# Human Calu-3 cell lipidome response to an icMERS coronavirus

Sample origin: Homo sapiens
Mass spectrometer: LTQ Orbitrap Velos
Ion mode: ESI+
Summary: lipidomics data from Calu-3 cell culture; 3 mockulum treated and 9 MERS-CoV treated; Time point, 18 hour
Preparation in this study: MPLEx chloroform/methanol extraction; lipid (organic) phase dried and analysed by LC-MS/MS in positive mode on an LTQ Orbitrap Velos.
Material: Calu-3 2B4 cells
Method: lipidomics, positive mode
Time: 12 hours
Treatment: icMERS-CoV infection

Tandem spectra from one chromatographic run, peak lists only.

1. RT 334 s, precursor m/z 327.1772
MZ = [98.9840, 123.0416, 174.9924, 177.0888, 181.0834, 195.0994, 217.1198, 221.1147, 235.1302, 239.1260, 253.1412, 267.1570, 295.1506, 327.1784]
h = [29, 10, 8, 15, 5, 20, 5, 9, 9, 6, 55, 4, 4, 100]

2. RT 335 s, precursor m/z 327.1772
MZ = [123.0009, 136.9883, 177.0459, 181.0700, 195.0109, 217.0979, 221.1544, 235.0916, 239.0848, 250.9587, 253.0985, 267.1833, 295.1520, 309.1796]
h = [18, 20, 38, 15, 98, 17, 16, 39, 27, 87, 100, 46, 15, 68]

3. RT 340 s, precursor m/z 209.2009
MZ = [113.0451, 123.0065, 133.0598, 135.0445, 139.0685, 149.0278, 151.0858, 153.0227, 163.1611, 167.0886, 173.1830, 177.1681, 191.1023]
h = [4, 34, 3, 11, 3, 31, 14, 6, 11, 11, 6, 4, 100]

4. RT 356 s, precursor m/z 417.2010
MZ = [171.1522, 223.1056, 283.2128, 341.1417, 357.0614, 358.2585, 359.3145, 371.3158, 372.1282, 373.1667, 382.1903, 385.3749, 399.2653, 400.2062]
h = [17, 27, 21, 22, 48, 15, 41, 25, 18, 25, 19, 16, 100, 33]

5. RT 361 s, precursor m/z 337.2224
MZ = [122.9475, 179.1853, 221.1572, 231.2121, 263.2317, 277.2731, 279.2523, 283.2401, 291.2481, 292.2153, 301.3365, 305.3326, 319.2574, 320.2819]
h = [6, 6, 9, 4, 7, 28, 25, 4, 4, 31, 5, 12, 54, 100]

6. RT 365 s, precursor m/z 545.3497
MZ = [237.1535, 253.2156, 295.2248, 353.3460, 369.3082, 411.3415, 413.4182, 425.4775, 429.3662, 471.4444, 485.4137, 527.1649, 528.1773, 536.9259]
h = [63, 24, 59, 77, 33, 43, 29, 32, 70, 100, 94, 32, 54, 23]

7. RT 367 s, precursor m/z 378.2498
MZ = [292.2020, 304.2022, 332.2329, 360.2283]
h = [44, 5, 6, 100]

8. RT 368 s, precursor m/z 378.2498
MZ = [292.1711, 304.2695, 360.2240, 361.2267]
h = [100, 6, 77, 22]

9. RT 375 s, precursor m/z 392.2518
MZ = [289.2020, 290.2057, 292.2018, 307.2127, 308.2159, 373.2596, 374.2638]
h = [10, 18, 100, 24, 46, 4, 22]

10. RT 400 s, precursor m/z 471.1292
MZ = [194.9798, 283.2519, 339.1018, 353.1963, 355.3511, 372.2812, 395.2490, 397.2436, 410.4656, 411.3736, 413.3022, 452.2831, 453.3865, 454.3231]
h = [74, 22, 76, 33, 22, 26, 29, 38, 24, 78, 42, 29, 100, 46]

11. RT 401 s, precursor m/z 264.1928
MZ = [149.0597, 150.0631, 165.0701, 183.0803, 189.0909, 190.0954, 201.1269, 202.1310, 218.1261, 222.9767, 245.1537, 246.1847, 247.1688, 264.1933]
h = [6, 6, 1, 2, 2, 2, 2, 1, 1, 3, 1, 2, 1, 100]

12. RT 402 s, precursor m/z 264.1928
MZ = [148.9782, 150.0811, 178.1269, 189.1476, 190.0667, 202.0904, 206.2073, 218.1399, 229.2441, 232.1001, 236.1302, 245.1472, 246.1573, 247.1830]
h = [27, 28, 8, 13, 20, 8, 7, 16, 10, 14, 15, 18, 100, 65]

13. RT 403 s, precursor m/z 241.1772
MZ = [123.0115, 138.0888, 151.1050, 169.1173, 181.1877, 183.0348, 184.1810, 195.1700, 199.0842, 205.1871, 206.1818, 213.0999, 223.1848, 224.1748]
h = [4, 8, 4, 11, 9, 8, 4, 6, 5, 17, 7, 3, 100, 65]

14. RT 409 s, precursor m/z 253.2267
MZ = [123.0497, 175.1929, 177.0937, 179.1980, 189.2323, 193.0143, 195.0724, 197.0575, 207.1262, 211.0762, 217.1865, 225.2310, 235.1596, 236.2198]
h = [6, 4, 5, 6, 4, 10, 12, 7, 9, 10, 18, 19, 100, 10]

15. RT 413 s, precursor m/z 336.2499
MZ = [252.1116, 275.0729, 276.2316, 277.2754, 278.2292, 279.1430, 280.1796, 291.2465, 300.2000, 301.2775, 304.3293, 308.2778, 318.2212, 319.3080]
h = [31, 11, 7, 9, 17, 5, 5, 9, 9, 6, 7, 12, 100, 12]

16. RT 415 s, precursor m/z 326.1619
MZ = [208.1341, 225.0796, 243.0072, 266.1540, 267.1941, 280.2902, 281.1866, 290.2501, 291.1528, 294.1071, 298.1714, 307.3168, 308.1859, 309.1998]
h = [16, 13, 49, 10, 10, 8, 9, 22, 17, 14, 29, 22, 100, 50]

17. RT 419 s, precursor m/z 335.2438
MZ = [94.8661, 123.0800, 157.0835, 207.1358, 217.8556, 224.1261, 250.1187, 251.1227, 252.1414, 277.1428, 277.1775, 293.1849, 325.3513, 335.2449]
h = [1, 3, 2, 2, 1, 3, 3, 7, 2, 4, 13, 6, 1, 100]

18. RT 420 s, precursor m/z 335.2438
MZ = [123.0114, 193.1926, 207.2382, 250.3071, 251.1512, 275.2258, 277.2842, 289.2365, 293.2095, 299.3713, 303.2996, 307.2953, 317.2476, 318.3624]
h = [9, 9, 11, 13, 56, 15, 59, 15, 19, 34, 9, 9, 100, 12]

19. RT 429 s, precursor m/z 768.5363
MZ = [393.2858, 398.3153, 408.3132, 465.4426, 485.2891, 487.3901, 627.7681, 670.5421, 683.2782, 724.4218, 732.3615, 750.3216, 751.5680, 752.7466]
h = [76, 12, 11, 12, 20, 11, 30, 100, 13, 20, 16, 20, 37, 11]

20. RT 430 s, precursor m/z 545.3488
MZ = [170.1193, 295.1556, 353.3031, 369.2101, 376.2792, 377.1806, 397.2476, 413.3848, 429.3485, 471.3554, 485.3909, 487.3534, 527.3082, 528.4016]
h = [98, 30, 37, 36, 96, 29, 20, 27, 30, 62, 100, 35, 88, 37]

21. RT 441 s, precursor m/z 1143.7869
MZ = [438.8881, 812.2014, 851.9838, 859.2189, 869.5507, 991.2786, 1023.9169, 1058.4154, 1059.2485, 1083.4667, 1099.8176, 1107.6147, 1126.4255, 1127.3698]
h = [5, 10, 12, 38, 9, 10, 16, 69, 51, 56, 100, 34, 18, 24]

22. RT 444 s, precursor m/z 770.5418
MZ = [395.3927, 465.3506, 486.3951, 585.3907, 666.4142, 670.2213, 684.5776, 697.5754, 710.2333, 711.3660, 734.6304, 740.3206, 752.7634, 753.6629]
h = [31, 38, 27, 25, 31, 34, 24, 37, 55, 58, 31, 22, 100, 95]

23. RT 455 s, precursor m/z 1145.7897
MZ = [531.7451, 794.3705, 850.6829, 860.0425, 953.3583, 1012.3518, 1024.4917, 1041.6841, 1059.7223, 1060.7454, 1088.3851, 1101.2864, 1103.2783, 1128.0095]
h = [30, 15, 15, 56, 26, 18, 15, 17, 23, 33, 12, 24, 27, 100]

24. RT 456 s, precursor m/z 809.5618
MZ = [208.0164, 432.2095, 433.3138, 434.2411, 603.5827, 624.5608, 625.7507, 654.8350, 689.9492, 712.4250, 766.1749, 774.5381, 791.6036, 792.5309]
h = [6, 6, 21, 100, 6, 8, 5, 4, 5, 4, 4, 4, 10, 7]

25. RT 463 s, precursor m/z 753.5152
MZ = [376.3120, 377.2866, 378.2922]
h = [55, 100, 61]

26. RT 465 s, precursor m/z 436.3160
MZ = [279.1468, 280.2912, 306.2278, 322.7317, 376.2191, 377.2416, 378.2476, 379.2607, 388.3620, 394.3953, 400.2743, 404.4829, 418.2512, 419.2564]
h = [3, 3, 4, 4, 31, 100, 37, 3, 3, 4, 4, 3, 29, 15]

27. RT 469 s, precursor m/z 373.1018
MZ = [94.8681, 98.0382, 116.9042, 167.0075, 212.8227, 238.1530, 244.1090, 257.2848, 260.1442, 283.2619, 302.1617, 355.2521, 355.2644]
h = [70, 56, 61, 68, 73, 77, 91, 68, 65, 100, 68, 73, 74]

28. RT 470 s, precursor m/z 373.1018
MZ = [187.2051, 257.2126, 310.2854, 311.2411, 312.6766, 313.3687, 315.1922, 316.7732, 335.3497, 336.7701, 337.3840, 341.2919, 355.2137, 356.2273]
h = [11, 11, 14, 11, 11, 14, 12, 23, 18, 15, 26, 16, 100, 12]

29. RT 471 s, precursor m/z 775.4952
MZ = [398.2415, 399.2446, 400.2474]
h = [59, 100, 57]

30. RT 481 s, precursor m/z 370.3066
MZ = [98.9053, 116.9698, 145.1919, 195.0363, 262.1675, 282.1749, 334.2353]
h = [6, 6, 6, 47, 5, 6, 100]

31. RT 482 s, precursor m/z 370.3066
MZ = [194.1902, 296.2804, 310.2645, 311.2604, 314.2735, 324.2794, 329.1034, 332.3049, 334.2652, 335.3301, 338.3083, 342.2905, 352.3987, 353.3196]
h = [11, 12, 14, 14, 14, 16, 14, 20, 100, 16, 15, 12, 87, 62]

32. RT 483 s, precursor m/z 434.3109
MZ = [152.0581, 235.0902, 302.1698, 376.2593, 394.8663, 434.3120]
h = [3, 4, 6, 100, 3, 44]

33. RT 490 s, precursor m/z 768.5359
MZ = [376.3636, 393.3629, 394.6824, 399.4724, 401.3374, 485.2972, 510.1028, 533.3561, 644.8508, 670.6636, 730.2554, 732.4691, 750.6596, 751.6285]
h = [43, 100, 7, 6, 7, 6, 5, 6, 7, 11, 8, 4, 17, 73]

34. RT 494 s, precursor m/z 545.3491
MZ = [170.1360, 376.3129, 377.3911, 429.1334, 471.3073, 485.4424, 487.4987, 488.4693, 489.3116, 495.0914, 501.2748, 510.1677, 527.3116, 528.2068]
h = [41, 100, 15, 7, 7, 32, 29, 5, 7, 5, 6, 7, 38, 14]

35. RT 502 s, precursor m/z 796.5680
MZ = [338.3992, 361.3329, 398.3578, 399.3951, 421.4326, 455.9318, 533.8024, 589.6519, 605.6845, 641.5787, 753.3221, 778.1942, 778.8330, 788.1025]
h = [31, 46, 100, 85, 32, 73, 33, 37, 45, 32, 29, 71, 80, 39]

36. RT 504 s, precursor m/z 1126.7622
MZ = [366.2070, 883.6259, 915.7659, 962.5156, 972.7957, 1021.3499, 1064.6385, 1067.4318, 1072.9772, 1075.1440, 1090.7767, 1104.7839, 1108.3329, 1109.3340]
h = [62, 37, 37, 37, 50, 45, 36, 100, 37, 69, 61, 48, 59, 87]

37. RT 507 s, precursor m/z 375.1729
MZ = [209.1490, 209.7937, 292.3205, 293.2438, 302.3461, 357.2837, 358.3789]
h = [5, 13, 5, 100, 46, 7, 43]

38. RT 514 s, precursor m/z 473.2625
MZ = [93.8932, 97.0756, 327.0306, 336.1116, 341.2291, 346.2351, 361.1843, 374.2429, 417.2233, 419.8550, 449.4673]
h = [10, 52, 12, 11, 20, 13, 12, 100, 15, 14, 12]

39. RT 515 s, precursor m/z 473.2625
MZ = [341.2934, 355.3461, 361.3184, 374.3521, 376.2355, 397.3418, 413.2325, 415.2011, 417.2935, 428.3052, 437.0633, 454.4998, 455.4817, 456.4074]
h = [26, 17, 22, 95, 21, 17, 48, 29, 46, 18, 19, 27, 100, 86]

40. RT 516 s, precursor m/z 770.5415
MZ = [339.8956, 485.1422, 510.6974, 531.4719, 555.5173, 629.7830, 672.9175, 708.5670, 711.0983, 711.7853, 728.1866, 735.2858, 738.5539, 753.3342]
h = [47, 40, 29, 100, 27, 43, 37, 39, 50, 27, 28, 46, 35, 94]

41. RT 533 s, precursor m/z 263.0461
MZ = [95.0973, 112.9674, 140.9946, 149.0187, 163.0919, 165.1562, 175.1470, 189.1775, 205.1004, 207.0772, 217.0981, 221.1312, 244.2041, 245.1779]
h = [5, 7, 90, 9, 10, 6, 6, 7, 10, 19, 18, 6, 9, 100]

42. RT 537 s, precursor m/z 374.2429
MZ = [263.0927, 290.2907, 318.1818, 319.1235, 356.2377, 357.2378]
h = [6, 3, 3, 100, 6, 5]

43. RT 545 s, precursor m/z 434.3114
MZ = [100.1130, 147.1171, 157.9905, 164.9218, 231.1233, 244.9977, 270.7025, 321.0251, 350.2448, 376.2596, 377.0916, 378.0924, 416.2871, 434.3135]
h = [5, 8, 5, 6, 6, 29, 5, 8, 23, 100, 9, 10, 21, 34]

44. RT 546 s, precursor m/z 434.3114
MZ = [321.0181, 321.9720, 322.9095, 324.9420, 332.2171, 374.2504, 376.2719, 377.1649, 378.1776, 388.1277, 389.2411, 415.1772, 416.3489, 417.3346]
h = [6, 11, 16, 6, 6, 9, 66, 15, 14, 6, 11, 5, 100, 24]

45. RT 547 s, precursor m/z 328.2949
MZ = [98.9837, 105.0333, 106.0367, 149.0597, 150.0631, 179.1040, 180.1089, 205.0860, 206.0892, 210.0989, 240.1647, 293.1594, 310.1519, 311.2396]
h = [18, 26, 18, 37, 21, 77, 49, 69, 100, 8, 28, 11, 50, 10]

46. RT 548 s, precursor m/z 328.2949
MZ = [149.0782, 179.1406, 180.1566, 205.1223, 206.0948, 240.1689, 251.0413, 251.9534, 252.9611, 283.2262, 292.2332, 293.2314, 310.2046, 311.2175]
h = [14, 11, 11, 42, 55, 23, 25, 9, 21, 19, 15, 15, 100, 73]

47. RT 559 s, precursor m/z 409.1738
MZ = [308.2597, 309.2752, 327.1946, 336.2878, 349.3699, 351.2899, 353.1283, 363.3529, 374.4623, 390.3993, 391.3641, 392.3447, 393.3604, 394.3561]
h = [8, 10, 16, 14, 14, 13, 12, 7, 8, 18, 52, 76, 10, 100]

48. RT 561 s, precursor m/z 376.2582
MZ = [209.0961, 263.0948, 292.2781, 293.2213, 302.2319, 319.1651, 320.1714, 358.2948]
h = [8, 5, 5, 69, 33, 88, 100, 53]

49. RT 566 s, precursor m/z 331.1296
MZ = [83.0720, 174.9305, 181.0382, 227.0705, 231.0430, 247.0396, 252.9819, 271.2521, 273.1073, 275.0484, 285.2438, 290.1313, 312.2837, 313.2138]
h = [9, 66, 7, 10, 47, 5, 7, 10, 6, 100, 5, 9, 5, 25]

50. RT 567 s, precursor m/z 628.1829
MZ = [269.1793, 341.3158, 342.3677, 429.3132, 516.1932, 567.7762, 610.7362, 611.3716]
h = [3, 26, 10, 4, 4, 3, 19, 100]

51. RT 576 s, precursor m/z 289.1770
MZ = [88.1110, 106.0291, 148.9787, 167.1350, 205.1468, 228.2387, 229.2336, 233.1513, 243.2529, 245.2689, 253.2628, 261.2258, 271.2577, 272.2683]
h = [20, 88, 24, 10, 9, 12, 11, 9, 23, 10, 9, 26, 100, 9]

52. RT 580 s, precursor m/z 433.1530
MZ = [215.1524, 223.0237, 244.9636, 279.0607, 321.0033, 322.9590, 335.1657, 376.2639, 377.1052, 378.1308, 387.2456, 388.2177, 415.3800, 416.3462]
h = [13, 13, 14, 28, 39, 4, 13, 6, 100, 5, 4, 8, 6, 6]

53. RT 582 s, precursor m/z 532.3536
MZ = [431.2623, 487.3128, 514.3254, 515.2871]
h = [24, 100, 4, 3]

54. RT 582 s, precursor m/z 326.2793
MZ = [91.0539, 105.0332, 153.0702, 164.9211, 171.0443, 205.0989, 224.9797, 229.0999, 233.0368, 249.0911, 266.0055, 266.9883, 294.1497, 308.2925]
h = [4, 12, 5, 4, 28, 5, 6, 5, 15, 100, 5, 13, 12, 4]

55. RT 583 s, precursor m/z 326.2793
MZ = [148.9904, 205.0963, 206.0468, 207.1090, 249.0540, 251.0186, 266.1221, 267.2282, 268.1193, 280.2279, 290.3127, 294.3325, 308.2022, 309.2236]
h = [20, 67, 8, 15, 100, 35, 13, 15, 6, 7, 11, 13, 71, 73]

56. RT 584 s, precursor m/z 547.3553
MZ = [265.2370, 365.2332, 407.1875, 412.7352, 464.9843, 471.2706, 485.5581, 487.3026, 488.4655, 489.2339, 491.2652, 512.4395, 529.2417, 530.3922]
h = [11, 11, 12, 14, 11, 37, 13, 100, 35, 60, 16, 19, 95, 35]

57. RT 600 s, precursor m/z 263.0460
MZ = [123.0059, 135.0719, 141.0684, 148.9731, 161.1281, 163.0929, 189.1767, 205.1279, 207.1694, 217.1544, 221.1300, 235.1975, 244.1763, 245.1681]
h = [6, 7, 66, 20, 6, 6, 7, 9, 7, 14, 5, 9, 25, 100]

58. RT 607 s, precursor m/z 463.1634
MZ = [147.1167, 163.0149, 165.0310, 177.0310, 239.0463, 275.0079, 351.0392, 376.2588, 407.1010, 407.1523]
h = [14, 3, 4, 9, 6, 63, 72, 8, 100, 3]

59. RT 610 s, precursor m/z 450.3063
MZ = [365.1844, 392.2807, 393.3182, 394.2105, 432.3344, 433.3486]
h = [4, 100, 5, 7, 11, 4]

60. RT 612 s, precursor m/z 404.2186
MZ = [318.1848, 319.0098, 332.2377, 344.1244, 345.0665, 346.1703, 347.1081, 348.3047, 349.1384, 369.2887, 376.2340, 385.4117, 386.4101, 387.3673]
h = [12, 9, 18, 18, 10, 9, 9, 9, 10, 11, 21, 9, 100, 29]

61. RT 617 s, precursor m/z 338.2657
MZ = [149.1685, 212.1250, 222.2486, 237.2166, 254.2588, 278.3121, 279.2981, 282.0521, 292.3450, 294.2226, 296.1891, 306.2527, 320.2606, 321.3863]
h = [7, 7, 7, 12, 14, 19, 19, 14, 24, 10, 7, 9, 100, 85]

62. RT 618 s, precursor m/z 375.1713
MZ = [138.0915, 263.0469, 291.1942, 319.1094, 375.1725]
h = [8, 24, 5, 100, 93]

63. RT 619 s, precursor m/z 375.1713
MZ = [263.1446, 291.2009, 319.1159]
h = [3, 3, 100]

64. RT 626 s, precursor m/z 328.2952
MZ = [105.0333, 106.0367, 149.0598, 205.0861, 206.0894, 250.0955, 292.2253, 310.1519]
h = [22, 8, 4, 53, 72, 4, 7, 100]

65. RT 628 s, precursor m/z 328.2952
MZ = [104.9050, 175.0213, 205.0327, 206.0173, 251.1015, 252.1764, 253.0436, 256.2177, 268.1605, 292.2639, 310.1629, 311.2647]
h = [9, 3, 34, 47, 9, 3, 14, 5, 4, 10, 100, 22]

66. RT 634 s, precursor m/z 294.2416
MZ = [95.0852, 107.0854, 109.1009, 121.1012, 133.1011, 135.1169, 151.1117, 161.1326, 179.1430, 193.1586, 249.2208, 259.2058, 277.2161, 294.2404]
h = [16, 15, 14, 22, 17, 22, 16, 17, 40, 16, 19, 27, 100, 97]

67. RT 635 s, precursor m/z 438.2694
MZ = [147.9624, 165.1457, 194.0044, 280.8983, 288.0909, 308.1968, 309.2000, 317.2711, 369.0499, 375.2473, 392.2550, 393.2574, 438.2664]
h = [4, 4, 4, 3, 3, 24, 58, 4, 4, 39, 7, 100, 14]

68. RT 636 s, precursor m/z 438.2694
MZ = [378.0995, 392.1805, 393.2673, 420.4108, 421.2380]
h = [4, 10, 83, 13, 100]

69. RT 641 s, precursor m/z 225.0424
MZ = [97.1083, 105.0279, 109.0517, 111.0527, 123.0642, 137.1199, 151.1411, 167.1842, 179.1583, 189.1774, 207.1996, 208.1703, 209.1208, 211.0480]
h = [7, 10, 9, 9, 19, 6, 9, 6, 14, 10, 100, 10, 60, 10]

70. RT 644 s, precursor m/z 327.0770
MZ = [149.1002, 205.0347, 207.1131, 250.9700, 309.1624]
h = [3, 100, 3, 10, 76]

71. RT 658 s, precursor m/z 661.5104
MZ = [474.4091, 522.3954, 549.4011, 587.4921, 643.5161]
h = [18, 100, 7, 5, 70]

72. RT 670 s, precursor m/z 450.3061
MZ = [365.2870, 390.0340, 391.3110, 392.2991, 393.1267, 394.1047, 395.0976, 404.0519, 405.4164, 415.2898, 422.2462, 432.4265, 433.4054, 438.6788]
h = [4, 5, 4, 100, 25, 84, 14, 4, 4, 4, 4, 30, 31, 5]

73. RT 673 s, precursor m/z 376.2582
MZ = [209.2461, 275.2463, 291.2857, 292.3114, 293.2177, 294.1856, 302.2585, 306.2881, 316.2970, 318.2841, 319.2124, 320.1928, 358.3139, 359.2585]
h = [8, 16, 16, 28, 80, 10, 33, 21, 16, 44, 27, 100, 70, 28]

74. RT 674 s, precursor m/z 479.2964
MZ = [191.1840, 367.2313, 375.2574, 392.3239, 405.3269, 419.2367, 421.3102, 433.3532, 436.1064, 443.3735, 444.4232, 459.3776, 461.3213, 462.3670]
h = [8, 24, 5, 21, 5, 22, 10, 7, 6, 6, 5, 6, 100, 32]

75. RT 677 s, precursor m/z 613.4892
MZ = [318.2296, 357.1519, 358.0454, 460.5152, 496.3044, 528.2499, 553.5455, 555.3401, 568.3488, 595.3539, 596.2298, 597.3922, 598.4831, 604.3715]
h = [100, 11, 8, 7, 8, 8, 27, 10, 8, 31, 45, 9, 10, 9]

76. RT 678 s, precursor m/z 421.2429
MZ = [309.2162, 319.1452, 337.1754, 361.1174, 363.2744, 375.2891, 376.2584, 403.2747, 404.3372]
h = [6, 77, 11, 6, 3, 5, 100, 15, 8]

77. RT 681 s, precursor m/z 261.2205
MZ = [121.0424, 135.0384, 145.0283, 147.0537, 149.0860, 153.0599, 159.0616, 161.0864, 163.0891, 173.0955, 177.1047, 187.1102, 233.2028, 243.1935]
h = [6, 10, 4, 6, 14, 4, 5, 7, 19, 7, 9, 6, 7, 100]

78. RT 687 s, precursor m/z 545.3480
MZ = [335.2132, 350.9640, 363.0946, 376.2599, 457.4396, 464.1620, 469.2903, 484.7953, 485.4760, 487.4297, 509.4398, 510.4558, 527.2625, 528.2513]
h = [9, 35, 11, 9, 10, 10, 19, 13, 16, 30, 12, 10, 83, 100]

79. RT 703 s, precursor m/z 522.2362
MZ = [227.0522, 422.2245, 448.0059, 449.2017, 462.3814, 466.2443, 476.7114, 478.3364, 486.3837, 491.8401, 496.1053, 503.4225, 504.3804, 505.2818]
h = [6, 8, 11, 100, 24, 15, 6, 12, 5, 5, 7, 7, 51, 61]

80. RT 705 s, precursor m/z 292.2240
MZ = [113.0571, 131.0500, 151.0350, 169.1130, 170.1717, 191.1522, 196.1234, 236.2907, 249.1763, 250.2084, 257.3097, 274.2474, 275.1959, 292.2275]
h = [19, 49, 13, 8, 13, 10, 8, 11, 48, 42, 19, 100, 99, 75]

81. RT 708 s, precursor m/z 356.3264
MZ = [90.1144, 102.9805, 103.0751, 145.9362, 149.0600, 221.0918, 230.7664, 235.2060, 239.9642, 263.2466, 303.7702, 308.8523, 318.2410, 324.1412]
h = [30, 32, 71, 34, 100, 35, 37, 31, 40, 38, 37, 37, 64, 49]

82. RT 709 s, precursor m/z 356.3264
MZ = [149.0223, 150.0728, 230.2317, 234.1023, 256.1918, 296.0720, 300.1954, 313.9862, 315.3000, 321.3176, 322.2780, 324.2450, 338.2447, 339.3132]
h = [15, 29, 16, 33, 23, 39, 23, 29, 23, 27, 19, 35, 100, 57]

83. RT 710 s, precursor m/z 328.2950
MZ = [98.9842, 105.0332, 114.9622, 169.0876, 195.0356, 226.8849, 270.2341, 292.2248, 310.3101, 311.2370]
h = [6, 8, 3, 4, 6, 4, 3, 100, 14, 15]

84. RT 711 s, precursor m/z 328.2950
MZ = [199.0730, 209.0061, 250.1546, 251.1649, 252.0430, 252.9595, 269.1692, 282.1834, 283.2341, 286.3521, 292.2721, 293.2259, 310.3233, 311.2556]
h = [6, 13, 7, 16, 7, 19, 5, 7, 6, 7, 100, 16, 70, 55]

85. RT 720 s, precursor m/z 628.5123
MZ = [140.0413, 474.4552, 489.4726, 490.5306, 516.4692, 517.4688]
h = [5, 5, 19, 4, 100, 12]

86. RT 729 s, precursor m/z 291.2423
MZ = [123.1340, 163.1769, 165.0189, 169.0555, 203.1913, 207.1511, 217.2726, 233.2438, 235.1950, 249.1928, 259.2154, 263.2843, 273.2874, 274.2091]
h = [8, 5, 5, 100, 9, 8, 7, 6, 25, 59, 17, 7, 64, 45]

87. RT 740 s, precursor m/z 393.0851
MZ = [163.0157, 239.0467, 307.1844, 308.1969, 309.2001, 337.0237, 374.2436, 375.2469, 393.0863]
h = [5, 4, 6, 31, 7, 89, 13, 6, 100]

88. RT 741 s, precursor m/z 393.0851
MZ = [290.2607, 307.2233, 308.1968, 309.1744, 337.0678, 374.2920, 375.2921, 376.3161]
h = [4, 8, 32, 12, 100, 82, 60, 43]

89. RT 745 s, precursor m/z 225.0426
MZ = [104.9797, 109.0581, 123.0396, 136.9920, 141.1039, 151.0647, 165.0767, 179.1160, 183.0833, 189.0640, 190.1187, 207.0949, 208.0832, 208.9782]
h = [18, 14, 33, 10, 6, 14, 10, 25, 7, 24, 21, 100, 47, 37]

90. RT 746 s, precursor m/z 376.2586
MZ = [264.1250, 292.2314, 293.2303, 302.3034, 306.2137, 319.1379, 320.1476, 358.2610, 359.2654]
h = [3, 10, 12, 6, 4, 29, 100, 14, 6]

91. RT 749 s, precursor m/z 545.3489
MZ = [216.9664, 261.1745, 327.3379, 328.8452, 460.2449, 461.4278, 485.4908, 487.2633, 499.4439, 503.6120, 509.3644, 510.3238, 527.4214, 528.3951]
h = [18, 21, 19, 17, 36, 37, 25, 21, 20, 19, 36, 18, 100, 57]
